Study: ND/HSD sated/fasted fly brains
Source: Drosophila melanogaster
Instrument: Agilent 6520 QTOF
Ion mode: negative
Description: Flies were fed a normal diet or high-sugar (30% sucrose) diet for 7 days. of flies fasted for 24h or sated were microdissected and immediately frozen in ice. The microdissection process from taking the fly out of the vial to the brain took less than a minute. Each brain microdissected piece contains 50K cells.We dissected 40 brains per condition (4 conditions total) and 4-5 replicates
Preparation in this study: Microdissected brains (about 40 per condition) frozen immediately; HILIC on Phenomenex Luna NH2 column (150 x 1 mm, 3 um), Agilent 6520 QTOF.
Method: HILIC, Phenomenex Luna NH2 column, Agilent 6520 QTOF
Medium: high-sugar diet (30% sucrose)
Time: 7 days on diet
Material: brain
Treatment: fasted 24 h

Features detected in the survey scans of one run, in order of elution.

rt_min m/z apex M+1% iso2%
13.28 120.036 6.9e2 - -
13.30 246.900 1.2e3 - -
13.30 193.054 7.9e2 - -
13.32 288.906 1.1e3 - -
13.32 314.922 8.2e2 - -
13.33 176.044 1.5e3 - -
13.33 181.006 1.2e3 - -
13.33 286.964 7.0e2 - -
13.33 235.181 6.7e2 - -
13.35 199.169 7.6e2 - -
13.35 326.852 6.6e2 - -
13.37 216.922 8.9e2 - -
13.38 214.927 1.2e3 - -
13.38 171.140 1.0e3 - -
13.38 314.916 7.3e2 - -
13.40 217.001 1.5e3 - -
13.40 310.887 1.5e3 - -
13.40 254.906 1.5e3 - -
13.40 258.983 7.8e2 - -
13.40 192.902 7.5e2 - -
13.40 174.057 6.7e2 - -
13.42 691.975 1.2e3 - -
13.42 177.984 9.7e2 - -
13.42 354.858 6.4e2 - -
13.43 238.897 1.1e3 - -
13.43 233.045 9.5e2 - -
13.43 196.933 8.6e2 - -
13.43 253.017 7.5e2 - -
13.45 134.972 1.8e3 - -
13.45 234.924 9.8e2 - -
13.45 198.911 7.5e2 - -
13.47 258.921 1.1e3 - -
13.50 143.107 1.2e3 - -
13.50 220.889 9.3e2 - -
13.50 192.956 7.1e2 - -
13.52 294.899 1.6e3 - -
13.52 246.900 1.0e3 - -
13.52 238.901 8.7e2 - -
13.53 262.949 8.1e2 - -
13.55 156.986 1.4e3 - -
13.55 270.931 1.2e3 - -
13.55 181.009 8.5e2 - -
13.55 350.865 7.0e2 - -
13.57 217.003 1.4e3 - -
13.57 234.919 1.1e3 - -
13.57 257.048 8.2e2 - -
13.57 196.927 6.4e2 - -
13.58 135.029 1.1e3 - -
13.58 192.901 7.5e2 - -
13.60 208.069 8.5e2 - -
13.62 214.927 9.6e2 - -
13.65 292.891 1.4e3 - -
13.65 235.180 7.9e2 - -
13.67 1034.992 7.1e2 - -
13.70 302.148 1.1e3 - -
13.70 220.885 8.9e2 - -
13.70 246.896 7.9e2 - -
13.70 285.101 7.4e2 - -
13.73 234.921 1.5e3 - -
13.77 208.067 6.3e2 - -
13.78 180.946 7.8e2 - -
13.80 135.031 7.3e2 - -
13.82 302.146 1.1e3 - -
13.82 255.106 7.8e2 - -
13.82 212.907 6.5e2 - -
13.83 238.897 7.6e2 - -
13.88 292.895 1.7e3 - -
13.88 310.892 1.3e3 - -
13.88 178.060 1.1e3 - -
13.88 140.938 1.0e3 - -
13.90 152.935 9.1e2 - -
13.90 227.201 8.9e2 - -
13.92 254.904 9.9e2 - -
13.95 247.044 9.9e2 - -
13.95 120.037 8.7e2 - -
13.95 227.201 8.6e2 - -
13.97 994.006 1.1e3 38 -
13.97 193.055 8.4e2 - -
13.97 255.108 8.3e2 - -
13.97 238.901 6.7e2 - -
13.98 234.925 1.6e3 - -
13.98 176.928 1.6e3 - -
13.98 993.003 1.5e3 84 -
13.98 121.030 1.0e3 - -
13.98 230.915 8.4e2 - -
14.00 199.170 6.3e2 - -
14.02 217.003 1.3e3 - -
14.03 220.888 1.1e3 - -
14.03 233.048 9.5e2 - -
14.03 994.509 8.3e2 - -
14.03 991.485 8.2e2 - -
14.03 294.890 7.7e2 - -
14.05 310.894 1.4e3 - -
14.05 150.936 6.4e2 - -
14.07 336.900 1.3e3 - -
14.07 156.986 1.2e3 - -
14.07 270.927 9.0e2 - -
14.08 247.042 1.1e3 - -
14.08 196.902 9.0e2 - -
14.08 1001.487 6.8e2 - -
14.10 990.479 1.4e3 71 -
14.10 249.027 7.4e2 - -
14.10 253.022 6.7e2 - -
14.12 198.966 9.6e2 - -
14.13 208.072 7.7e2 - -
14.13 212.911 6.7e2 - -
14.15 210.918 1.9e3 - -
14.15 989.977 1.3e3 - -
14.15 192.953 9.9e2 - -
14.15 285.099 9.4e2 - -
14.15 1034.988 7.3e2 - -
14.15 246.897 7.0e2 - -
14.15 156.078 6.4e2 - -
14.17 977.978 7.9e2 76 -
14.17 997.972 7.5e2 56 -
14.20 986.980 8.2e2 - -
14.23 966.476 1.8e3 - -
14.25 195.085 1.9e3 - -
14.25 976.465 1.2e3 66 -
14.27 986.971 9.2e2 81 -
14.27 988.490 7.2e2 - -
14.27 963.959 6.3e2 110 -
14.30 975.962 1.1e3 72 -
14.32 983.978 1.2e3 - -
14.32 247.043 1.1e3 - -
14.32 270.931 1.0e3 - -
14.33 176.045 1.1e3 - -
14.33 254.900 8.6e2 - -
14.33 198.964 8.1e2 - -
14.33 293.890 6.9e2 - -
14.33 174.056 6.4e2 - -
14.35 233.044 9.6e2 - -
14.35 211.060 8.9e2 - -
14.38 337.077 1.4e3 - -
14.38 973.974 7.1e2 83 -
14.40 270.879 1.2e3 - -
14.40 283.262 1.1e3 - -
14.43 950.953 1.8e3 91 -
14.47 150.939 7.6e2 - -
14.48 192.954 8.0e2 - -
14.48 952.460 7.1e2 - -
14.50 336.899 1.4e3 - -
14.52 234.925 1.4e3 - -
14.52 253.021 6.5e2 - -
14.53 212.910 6.4e2 - -
14.55 294.888 7.8e2 - -
14.57 196.909 6.8e2 - -
14.63 214.919 1.2e3 - -
14.72 983.995 1.1e3 - -
14.72 120.038 7.2e2 - -
14.73 255.234 1.6e3 - -
14.73 214.923 9.0e2 - -
14.73 188.935 7.5e2 - -
14.75 258.923 1.5e3 - -
14.75 134.974 8.3e2 - -
14.75 188.903 7.1e2 - -
14.75 150.939 6.3e2 - -
14.77 176.930 9.9e2 - -
14.78 247.041 9.0e2 - -
14.78 115.077 7.2e2 - -
14.85 283.265 8.5e2 - -
14.86 176.927 9.0e2 - -
14.88 233.047 8.7e2 - -
14.88 208.069 8.2e2 - -
14.88 174.106 6.8e2 - -
14.88 396.863 6.3e2 - -
14.90 156.948 1.8e3 - -
14.90 134.971 1.0e3 - -
14.90 249.032 7.5e2 - -
14.91 255.233 1.5e3 - -
14.93 186.973 6.9e2 - -
14.96 1030.013 1.8e3 - -
14.96 1062.022 9.1e2 - -
14.96 881.022 8.3e2 - -
15.00 212.912 6.7e2 - -
15.01 247.044 1.1e3 - -
15.05 192.951 8.1e2 - -
15.06 270.928 1.0e3 - -
15.11 827.225 1.2e3 - -
15.16 325.016 8.1e2 - -
15.20 210.916 1.9e3 - -
15.20 258.919 1.5e3 - -
15.20 364.888 1.4e3 - -
15.23 212.909 6.8e2 - -
15.26 270.930 9.2e2 - -
15.28 287.911 1.1e3 - -
15.28 270.926 9.8e2 - -
15.28 247.041 9.4e2 - -
15.28 171.139 8.5e2 - -
15.28 156.989 8.2e2 - -
15.28 176.930 7.8e2 - -
15.28 293.889 7.4e2 - -
15.30 156.945 1.9e3 - -
15.30 157.123 1.8e3 - -
15.30 270.881 1.4e3 - -
15.30 352.857 1.0e3 - -
15.30 283.265 7.5e2 - -
15.30 129.094 7.3e2 - -
15.30 337.899 6.5e2 - -
15.31 270.884 1.4e3 - -
15.31 254.962 9.1e2 - -
15.31 249.030 7.1e2 - -
15.33 150.940 8.3e2 - -
15.35 196.905 8.9e2 - -
15.35 325.019 7.4e2 - -
15.36 288.911 1.8e3 - -
15.36 294.889 8.1e2 - -
15.40 217.005 1.0e3 - -
15.41 370.866 1.1e3 - -
15.43 366.886 8.1e2 - -
15.46 156.943 1.3e3 - -
15.50 214.914 1.1e3 - -
15.51 220.887 8.8e2 - -
15.53 194.936 1.1e3 - -
15.53 274.881 8.1e2 - -
15.56 156.947 9.6e2 - -
15.56 217.000 7.0e2 - -
15.60 270.880 1.0e3 - -
15.65 461.949 8.8e2 - -
15.66 384.972 6.3e2 - -
15.68 209.978 9.9e2 - -
15.68 225.950 6.8e2 - -
15.70 343.948 9.4e2 - -
15.70 362.960 8.4e2 - -
15.70 325.009 8.3e2 - -
15.70 94.981 6.6e2 - -
15.71 88.041 1.6e3 - -
15.71 114.018 9.8e2 - -
15.71 171.986 7.0e2 - -
15.71 340.979 6.8e2 - -
15.75 487.100 7.8e2 - -
15.78 116.961 9.2e2 - -
15.78 396.867 8.1e2 - -
15.81 317.039 1.3e3 - -
15.81 283.263 7.9e2 - -
15.83 102.055 7.1e2 - -
15.83 248.868 6.3e2 - -
15.85 301.065 1.2e3 - -
15.85 194.936 8.4e2 - -
15.86 317.945 6.4e2 - -
15.88 331.057 1.3e3 - -
15.88 684.082 6.8e2 - -
15.88 196.907 6.3e2 - -
15.90 310.899 9.9e2 - -
15.91 315.082 7.8e2 - -
15.93 397.987 1.5e3 - -
15.93 562.034 9.8e2 - -
15.95 116.964 8.3e2 - -
15.96 247.043 6.5e2 - -
16.03 984.000 1.2e3 - -
16.03 967.999 9.1e2 - -
16.10 176.048 6.7e2 - -
16.11 248.870 6.9e2 - -
16.13 233.923 1.7e3 - -
16.15 293.894 8.2e2 - -
16.15 192.954 7.1e2 - -
16.16 188.902 1.0e3 - -
16.18 370.869 1.1e3 - -
16.21 220.886 1.2e3 - -
16.21 194.939 9.5e2 - -
16.21 171.138 6.9e2 - -
16.23 247.040 7.5e2 - -
16.28 150.941 9.5e2 - -
16.28 283.266 7.7e2 - -
16.30 188.903 1.4e3 - -
16.31 212.910 7.9e2 - -
16.35 114.926 1.5e3 - -
16.35 214.915 1.2e3 - -
16.35 121.029 6.9e2 - -
16.36 248.870 1.2e3 - -
16.36 176.044 9.0e2 - -
16.36 352.861 9.0e2 - -
16.36 235.179 6.5e2 - -
16.38 236.861 1.2e3 - -
16.40 196.907 9.2e2 - -
16.41 194.936 1.0e3 - -
16.41 274.880 7.9e2 - -
16.41 204.913 6.4e2 - -
16.43 234.921 1.8e3 - -
16.43 190.898 6.8e2 - -
16.45 1002.922 1.5e3 - -
16.45 270.879 1.3e3 - -
16.46 269.066 9.1e2 - -
16.48 287.910 7.1e2 - -
16.51 230.859 6.5e2 - -
16.53 230.910 7.0e2 - -
16.55 131.082 8.3e2 - -
16.55 140.935 6.3e2 - -
16.58 366.888 9.2e2 - -
16.61 194.940 9.1e2 - -
16.63 121.028 6.8e2 - -
16.68 311.903 7.0e2 - -
16.68 134.930 6.4e2 - -
16.71 274.878 9.9e2 - -
16.76 156.986 6.6e2 - -
16.80 196.904 1.1e3 - -
16.80 192.950 6.3e2 - -
16.83 212.910 9.0e2 - -
16.83 131.084 6.4e2 - -
16.85 192.902 1.7e3 - -
16.85 248.974 8.5e2 - -
16.85 1034.991 8.1e2 - -
16.88 249.026 8.5e2 - -
16.88 146.044 6.6e2 - -
16.88 190.901 6.3e2 - -
16.90 128.036 1.0e3 - -
16.95 807.990 6.8e2 - -
16.98 312.896 9.7e2 - -
17.00 220.886 1.1e3 - -
17.00 312.901 8.8e2 - -
17.00 283.265 7.6e2 - -
17.00 313.929 6.6e2 - -
17.03 312.059 9.9e2 - -
17.03 247.045 7.8e2 - -
17.05 196.903 1.0e3 - -
17.05 150.941 1.0e3 - -
17.05 94.980 7.3e2 - -
17.06 325.018 8.5e2 - -
17.06 296.086 8.3e2 - -
17.08 445.054 1.6e3 - -
17.08 274.880 1.5e3 - -
17.08 268.902 7.6e2 - -
17.10 121.030 7.9e2 - -
17.10 1031.984 6.3e2 - -
17.11 186.972 6.4e2 - -
17.13 255.233 1.3e3 - -
17.15 270.885 1.3e3 - -
17.16 156.945 1.9e3 - -
17.18 248.971 1.6e3 - -
17.20 143.108 8.7e2 - -
17.20 94.982 7.4e2 - -
17.23 196.907 1.2e3 - -
17.23 212.909 8.4e2 - -
17.25 249.022 8.4e2 - -
17.25 217.989 7.7e2 - -
17.28 283.261 8.9e2 - -
17.28 257.926 7.9e2 - -
17.30 283.266 7.6e2 - -
17.31 140.012 1.8e3 - -
17.31 287.911 1.5e3 - -
17.31 173.101 9.1e2 - -
17.31 212.914 9.0e2 - -
17.33 255.235 1.2e3 - -
17.33 194.937 1.2e3 - -
17.35 152.933 7.4e2 - -
17.36 192.904 1.7e3 - -
17.38 274.883 1.5e3 - -
17.38 311.902 9.5e2 - -
17.40 372.864 6.3e2 - -
17.43 967.999 8.5e2 - -
17.45 983.998 1.2e3 - -
17.45 173.103 1.2e3 - -
17.46 270.884 1.3e3 - -
17.46 121.030 7.9e2 - -
17.48 293.891 1.7e3 - -
17.48 150.937 7.9e2 - -
17.48 283.265 7.1e2 - -
17.50 196.907 1.2e3 - -
17.51 365.889 9.0e2 - -
17.51 350.046 6.4e2 - -
17.51 248.870 6.4e2 - -
17.53 192.901 1.5e3 - -
17.53 188.903 9.6e2 - -
17.56 194.937 1.1e3 - -
17.56 194.901 6.6e2 - -
17.58 398.859 7.9e2 - -
17.65 196.903 1.5e3 - -
17.65 372.866 8.3e2 - -
17.66 192.903 1.2e3 - -
17.68 270.882 1.3e3 - -
17.71 442.866 1.3e3 - -
17.73 258.040 1.5e3 - -
17.73 444.865 8.0e2 - -
17.75 287.911 1.6e3 - -
17.75 196.905 1.0e3 - -
17.78 173.104 9.0e2 - -
17.78 141.014 6.9e2 - -
17.80 335.904 1.0e3 - -
17.83 194.938 1.2e3 - -
17.83 412.824 1.0e3 - -
17.83 475.841 7.6e2 - -
17.88 257.922 6.3e2 - -
17.91 239.022 8.6e2 - -
17.93 311.900 7.8e2 - -
17.93 289.909 7.7e2 - -
17.95 312.901 1.1e3 - -
18.00 274.880 1.5e3 - -
18.00 270.883 8.9e2 - -
18.03 414.873 1.3e3 - -
18.05 196.903 1.1e3 - -
18.05 354.855 6.3e2 - -
18.05 353.862 6.3e2 - -
18.10 259.922 6.8e2 - -
18.11 208.068 8.3e2 - -
18.13 173.108 8.0e2 - -
18.15 156.946 1.5e3 - -
18.15 312.905 1.3e3 - -
18.16 365.893 7.4e2 - -
18.20 209.934 6.9e2 - -
18.21 214.914 1.7e3 - -
